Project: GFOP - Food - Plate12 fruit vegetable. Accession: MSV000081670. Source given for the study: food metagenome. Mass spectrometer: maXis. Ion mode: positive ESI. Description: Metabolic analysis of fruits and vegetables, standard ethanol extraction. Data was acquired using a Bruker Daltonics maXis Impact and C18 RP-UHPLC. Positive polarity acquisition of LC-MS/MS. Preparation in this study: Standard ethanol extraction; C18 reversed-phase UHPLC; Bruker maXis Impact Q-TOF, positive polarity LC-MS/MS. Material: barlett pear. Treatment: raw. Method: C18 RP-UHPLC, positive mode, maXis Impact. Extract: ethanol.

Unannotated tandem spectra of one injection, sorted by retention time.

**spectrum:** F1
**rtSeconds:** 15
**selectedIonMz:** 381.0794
       m/z  rel. int.
=====================
  192.0501      0.068
  202.0594      0.136
  203.0528      1.000
  204.0603      0.046
  205.0676      0.434
  223.0685      0.042
  381.0790      0.332

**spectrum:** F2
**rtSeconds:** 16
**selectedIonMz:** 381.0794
       m/z  rel. int.
=====================
  149.0488      0.052
  201.0532      0.087
  202.0580      0.192
  203.0521      1.000
  204.0539      0.052
  205.0674      0.400
  381.0795      0.548

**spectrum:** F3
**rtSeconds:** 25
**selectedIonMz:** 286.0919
       m/z  rel. int.
=====================
   85.0303      0.032
  109.0301      0.046
  124.0389      1.000
  125.0410      0.072
  127.0395      0.047
  148.0444      0.024
  152.0572      0.117
  155.0392      0.024
  163.0543      0.030
  185.0666      0.037
  194.0702      0.169
  195.0720      0.030
  223.0639      0.030
  241.0775      0.033

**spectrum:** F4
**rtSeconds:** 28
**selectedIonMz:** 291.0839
       m/z  rel. int.
=====================
  119.0182      0.198
  120.0270      0.197
  127.0384      0.218
  128.0237      0.156
  129.0315      0.589
  138.0357      0.373
  150.0352      0.168
  156.0359      0.560
  171.0414      0.272
  192.0459      0.208
  201.0532      0.302
  202.0593      1.000
  239.0432      0.260
  257.0533      0.161

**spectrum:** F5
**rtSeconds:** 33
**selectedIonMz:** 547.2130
       m/z  rel. int.
=====================
  146.0596      0.050
  188.0704      1.000
  189.0745      0.128
  205.0971      0.753
  206.0996      0.107
  230.0807      0.464
  231.0838      0.068
  247.1077      0.261
  332.1134      0.075
  349.1399      0.063
  350.1231      0.363
  351.1253      0.064
  367.1492      0.527
  368.1519      0.095

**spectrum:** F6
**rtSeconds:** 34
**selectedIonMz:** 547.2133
       m/z  rel. int.
=====================
  188.0705      1.000
  189.0740      0.113
  205.0972      0.671
  206.1000      0.077
  230.0807      0.525
  231.0828      0.080
  247.1080      0.225
  331.1292      0.044
  332.1126      0.083
  349.1394      0.063
  350.1239      0.403
  351.1275      0.088
  367.1500      0.460
  368.1529      0.088

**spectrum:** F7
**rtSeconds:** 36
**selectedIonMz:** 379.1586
       m/z  rel. int.
=====================
  138.0319      0.036
  155.0286      0.052
  156.0363      0.067
  165.0399      0.049
  171.0436      0.042
  191.0376      0.047
  192.0473      0.098
  200.0441      0.172
  201.0521      0.322
  202.0591      0.219
  203.0516      0.400
  217.1049      0.050
  255.0194      0.036
  379.1571      1.000

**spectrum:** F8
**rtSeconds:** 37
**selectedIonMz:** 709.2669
       m/z  rel. int.
=====================
  188.0706      0.715
  205.0969      1.000
  206.1014      0.163
  230.0816      0.408
  231.0837      0.078
  247.1077      0.494
  331.1331      0.054
  332.1146      0.078
  349.1417      0.087
  350.1244      0.496
  351.1257      0.083
  365.1033      0.222
  367.1504      0.910
  368.1491      0.173

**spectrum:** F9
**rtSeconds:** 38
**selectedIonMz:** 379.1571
       m/z  rel. int.
=====================
  129.0314      0.037
  138.0621      0.026
  141.0318      0.026
  156.0368      0.094
  162.0348      0.029
  191.0402      0.026
  192.0445      0.064
  200.0431      0.123
  201.0518      0.206
  202.0595      0.144
  203.0521      0.261
  217.1039      0.104
  239.0396      0.025
  379.1580      1.000

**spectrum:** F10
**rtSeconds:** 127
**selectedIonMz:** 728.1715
       m/z  rel. int.
=====================
  163.0388      0.498
  164.0423      0.046
  215.0527      0.020
  355.1021      0.097
  374.0744      0.046
  377.0850      1.000
  378.0880      0.127
  585.1127      0.029

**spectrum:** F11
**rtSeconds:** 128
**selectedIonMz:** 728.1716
       m/z  rel. int.
=====================
  163.0388      0.463
  164.0426      0.041
  215.0526      0.023
  355.1028      0.090
  356.1065      0.020
  374.0752      0.054
  377.0843      1.000
  378.0874      0.125
  585.1129      0.025

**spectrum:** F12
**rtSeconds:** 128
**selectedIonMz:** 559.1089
       m/z  rel. int.
=====================
  135.0426      0.056
  145.0286      0.038
  163.0391      1.000
  164.0430      0.095
  205.0654      0.041
  276.9854      0.029
  330.9902      0.028
  372.9989      0.036
  377.0838      0.290
  378.0836      0.062
  378.9929      0.046
  391.0021      0.035
  409.0193      0.160
  410.0252      0.039

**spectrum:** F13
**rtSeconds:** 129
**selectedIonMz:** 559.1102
       m/z  rel. int.
=====================
  135.0449      0.059
  145.0294      0.050
  163.0387      1.000
  164.0413      0.092
  205.0692      0.063
  252.9755      0.048
  330.9904      0.037
  363.0201      0.039
  377.0822      0.275
  378.0865      0.047
  378.9878      0.075
  391.0075      0.042
  409.0223      0.210
  410.0280      0.032

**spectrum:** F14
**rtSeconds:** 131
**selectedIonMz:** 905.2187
       m/z  rel. int.
=====================
  163.0389      1.000
  164.0413      0.111
  374.0758      0.866
  375.0782      0.086
  383.0776      0.047
  411.0573      0.051
  429.0698      0.054
  551.1236      0.625
  551.6257      0.345
  552.1240      0.127
  585.1119      0.196
  586.1170      0.058
  747.1464      0.297
  748.1463      0.094

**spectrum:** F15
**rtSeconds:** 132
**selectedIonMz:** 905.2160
       m/z  rel. int.
=====================
  163.0385      1.000
  164.0424      0.101
  374.0760      0.906
  375.0803      0.093
  383.0830      0.055
  429.0727      0.066
  551.1242      0.644
  551.6244      0.354
  552.1247      0.153
  567.0999      0.057
  585.1108      0.215
  586.1125      0.061
  747.1470      0.300
  748.1467      0.123

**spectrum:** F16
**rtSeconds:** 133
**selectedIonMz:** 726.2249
       m/z  rel. int.
=====================
  163.0388      0.967
  164.0422      0.113
  355.1021      0.196
  356.1042      0.031
  359.0739      0.026
  374.0772      0.108
  377.0838      1.000
  378.0862      0.048
  411.0607      0.028
  429.0717      0.042
  551.1222      0.036
  585.1132      0.067

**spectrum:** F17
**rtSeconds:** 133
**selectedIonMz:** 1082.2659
       m/z  rel. int.
=====================
  163.0385      0.145
  374.0762      0.178
  375.0787      0.024
  377.0840      1.000
  378.0878      0.144
  551.1222      0.288
  551.6242      0.154
  552.1251      0.054
  585.1135      0.027
  747.1453      0.064

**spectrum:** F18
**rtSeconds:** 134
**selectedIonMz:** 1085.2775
       m/z  rel. int.
=====================
  163.0387      0.144
  374.0761      0.180
  377.0843      1.000
  378.0879      0.169
  379.0889      0.029
  551.1241      0.232
  551.6251      0.141
  552.1258      0.053
  585.1155      0.024
  747.1462      0.042

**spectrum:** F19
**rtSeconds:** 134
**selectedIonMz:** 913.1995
       m/z  rel. int.
=====================
  163.0388      1.000
  164.0408      0.116
  355.1017      0.102
  378.9879      0.060
  409.0231      0.154
  410.0271      0.026
  559.1111      0.037
  571.0586      0.050
  583.0755      0.030
  589.0615      0.041
  601.0797      0.050
  763.1215      0.223
  764.1181      0.124
  765.1236      0.047

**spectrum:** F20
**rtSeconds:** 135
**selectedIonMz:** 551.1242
       m/z  rel. int.
=====================
  135.0440      0.069
  145.0292      0.074
  163.0388      1.000
  164.0420      0.105
  231.0179      0.040
  249.0279      0.040
  273.0281      0.085
  374.0773      0.040
  387.0621      0.028
  393.0509      0.042
  405.0699      0.034
  411.0582      0.147
  429.0706      0.193
  430.0720      0.030

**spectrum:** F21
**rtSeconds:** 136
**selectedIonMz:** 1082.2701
       m/z  rel. int.
=====================
  163.0394      0.154
  374.0757      0.172
  375.0786      0.022
  377.0849      1.000
  378.0884      0.153
  379.0889      0.020
  551.1232      0.220
  551.6243      0.128
  552.1271      0.034
  585.1146      0.025
  747.1473      0.049

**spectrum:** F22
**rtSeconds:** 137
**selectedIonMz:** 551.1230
       m/z  rel. int.
=====================
  135.0437      0.080
  145.0301      0.046
  163.0390      1.000
  164.0421      0.091
  231.0168      0.034
  249.0277      0.046
  273.0271      0.089
  341.0572      0.033
  374.0750      0.044
  387.0569      0.040
  393.0486      0.045
  405.0695      0.031
  411.0604      0.101
  429.0710      0.169

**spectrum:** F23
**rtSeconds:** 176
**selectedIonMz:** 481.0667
       m/z  rel. int.
=====================
  110.9747      0.043
  143.0033      0.077
  161.0129      0.051
  163.0405      0.052
  201.0081      0.089
  202.9991      0.051
  219.0161      0.093
  237.0280      0.270
  239.0215      0.149
  255.0409      0.073
  257.0336      0.246
  365.0546      1.000
  366.0571      0.195
  383.0648      0.321

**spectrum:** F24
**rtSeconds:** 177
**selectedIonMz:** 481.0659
       m/z  rel. int.
=====================
   98.9771      0.049
  201.0057      0.054
  219.0180      0.124
  221.0116      0.082
  222.0153      0.049
  237.0288      0.184
  239.0234      0.156
  257.0331      0.148
  258.0398      0.051
  365.0535      1.000
  366.0588      0.230
  367.0606      0.062
  383.0623      0.342
  384.0645      0.050

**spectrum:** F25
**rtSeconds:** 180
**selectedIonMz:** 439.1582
       m/z  rel. int.
=====================
  137.0601      0.099
  147.0409      0.045
  165.0921      0.058
  183.1008      0.052
  185.0412      0.089
  202.0519      0.079
  259.0823      0.045
  303.0803      0.067
  439.1562      1.000

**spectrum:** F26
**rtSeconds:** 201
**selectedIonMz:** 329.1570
       m/z  rel. int.
=====================
  137.0584      0.021
  139.0389      0.047
  147.0463      0.029
  149.0597      0.094
  156.0354      0.070
  177.0055      0.025
  223.0409      0.021
  259.0766      0.037
  327.1765      0.160
  329.1576      1.000

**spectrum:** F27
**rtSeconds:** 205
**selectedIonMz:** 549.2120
       m/z  rel. int.
=====================
  185.0416      0.024
  189.0499      0.030
  223.0928      0.495
  224.0986      0.071
  352.1094      0.024
  385.1458      0.498
  386.1529      0.091
  387.1616      1.000
  388.1639      0.210
  389.1627      0.049
  547.1991      0.215
  549.2065      0.417

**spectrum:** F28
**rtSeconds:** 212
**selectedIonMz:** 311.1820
       m/z  rel. int.
=====================
   91.0532      0.038
  105.0320      0.058
  119.0487      0.268
  137.0611      0.072
  147.0444      1.000
  148.0471      0.082
  149.0605      0.082
  309.1693      0.094
  311.1830      0.108

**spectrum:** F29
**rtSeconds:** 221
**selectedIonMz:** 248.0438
       m/z  rel. int.
=====================
   91.0545      0.079
   98.9752      0.055
  119.0492      0.438
  126.9712      0.067
  140.9848      0.128
  143.0002      0.054
  144.9820      0.058
  147.0437      1.000
  148.0452      0.084
  158.9957      0.142
  162.9908      0.127
  177.0068      0.212
  195.0174      0.099
  237.0288      0.074

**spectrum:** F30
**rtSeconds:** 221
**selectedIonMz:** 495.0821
       m/z  rel. int.
=====================
  147.0427      0.076
  189.0906      0.111
  219.0186      0.059
  221.0107      0.045
  237.0279      0.130
  238.0348      0.051
  239.0242      0.103
  257.0354      0.110
  331.1726      0.098
  365.0544      1.000
  366.0594      0.142
  383.0630      0.385
  384.0685      0.120
  493.2237      0.149
